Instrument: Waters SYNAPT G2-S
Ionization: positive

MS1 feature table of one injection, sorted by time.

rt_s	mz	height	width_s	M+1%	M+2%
372	140.960	9.6e1	4	-	-
373	307.860	2.5e2	4	-	-
373	301.073	2.4e2	6	-	-
373	261.908	2.0e2	7	-	-
373	194.118	2.0e2	3	-	-
373	117.934	1.7e2	23	-	-
374	171.147	2.6e2	15	-	-
374	149.022	1.6e2	5	-	-
374	98.984	1.4e2	12	-	-
374	98.969	1.8e2	4	-	-
375	257.098	3.3e2	18	-	-
375	101.940	2.0e2	4	-	-
375	309.935	1.4e2	9	-	-
375	217.858	1.1e2	8	-	-
375	127.956	9.2e1	8	-	-
375	219.056	3.5e2	4	-	-
375	151.924	2.7e2	3	-	-
375	247.888	2.3e2	2	-	-
375	112.969	1.7e2	16	-	-
376	94.965	4.3e2	3	-	-
376	371.032	2.2e2	3	-	-
377	393.209	3.2e2	9	-	-
377	193.929	2.2e2	15	-	-
377	90.977	1.9e2	3	-	-
377	349.181	1.6e2	7	-	-
377	177.947	1.4e2	7	-	-
377	246.861	1.2e2	7	-	-
377	209.927	3.6e2	20	-	-
377	171.149	2.5e2	10	-	-
377	219.896	1.9e2	18	-	-
377	275.883	1.1e2	13	-	-
378	207.984	1.3e2	8	-	-
378	156.888	1.2e2	8	-	-
380	161.012	2.1e2	13	-	-
380	116.976	1.8e2	12	-	-
380	218.868	1.8e2	9	-	-
380	174.184	1.3e2	7	-	-
380	199.178	8.9e1	7	-	-
381	413.264	1.4e2	6	-	-
381	158.004	1.4e2	6	-	-
382	214.111	2.2e2	16	-	-
382	145.035	1.4e2	10	-	-
382	138.963	1.2e2	17	-	-
382	182.190	1.1e2	12	-	-
382	347.812	7.8e1	11	-	-
383	124.956	2.6e2	20	-	-
383	140.068	1.8e2	23	-	-
383	261.129	1.5e2	15	-	-
383	191.917	1.4e2	9	-	-
384	141.983	3.6e2	7	-	-
384	250.954	1.6e2	9	-	-
384	98.972	1.4e2	9	-	-
385	184.885	3.5e2	11	-	-
385	171.099	2.8e2	11	-	-
385	245.136	2.6e2	6	-	-
385	225.910	1.4e2	15	-	-
385	317.047	1.1e2	18	-	-
386	393.206	2.6e2	21	-	-
386	187.127	1.5e2	7	-	-
386	55.934	9.9e1	17	-	-
386	268.908	4.7e2	7	-	-
386	411.018	2.5e2	7	-	-
386	173.050	1.8e2	5	-	-
386	139.963	1.3e2	8	-	-
386	246.054	7.7e1	11	-	-
387	194.115	2.8e2	15	-	-
387	166.958	1.4e2	18	-	-
387	118.085	1.2e2	12	-	-
388	138.971	1.8e2	17	-	-
388	388.253	1.7e2	9	-	-
388	114.964	1.6e2	20	-	-
389	371.227	3.9e2	8	-	-
389	348.070	2.2e2	12	-	-
389	140.960	1.7e2	8	-	-
389	209.923	1.6e2	11	-	-
389	222.958	1.6e2	23	-	-
389	217.861	1.4e2	10	-	-
390	89.940	4.1e2	21	-	-
390	231.099	2.5e2	20	-	-
390	143.960	2.2e2	15	-	-
390	90.976	1.4e2	9	-	-
390	290.856	1.3e2	11	-	-
392	199.151	2.6e2	16	-	-
392	179.064	1.6e2	16	-	-
392	257.096	1.6e2	13	-	-
393	135.044	1.3e2	8	-	-
393	195.121	9.5e1	6	-	-
394	103.956	3.1e2	14	-	-
394	241.884	2.9e2	25	-	-
394	136.931	2.3e2	27	-	-
394	229.142	1.8e2	10	-	-
394	229.104	1.7e2	25	-	-
394	218.866	1.4e2	7	-	-
395	268.910	3.0e2	21	-	-
395	301.074	2.4e2	15	-	-
395	208.943	2.3e2	12	-	-
395	140.966	9.0e1	8	-	-
396	114.971	4.0e2	17	-	-
396	432.276	2.9e2	17	-	-
396	138.988	2.5e2	6	-	-
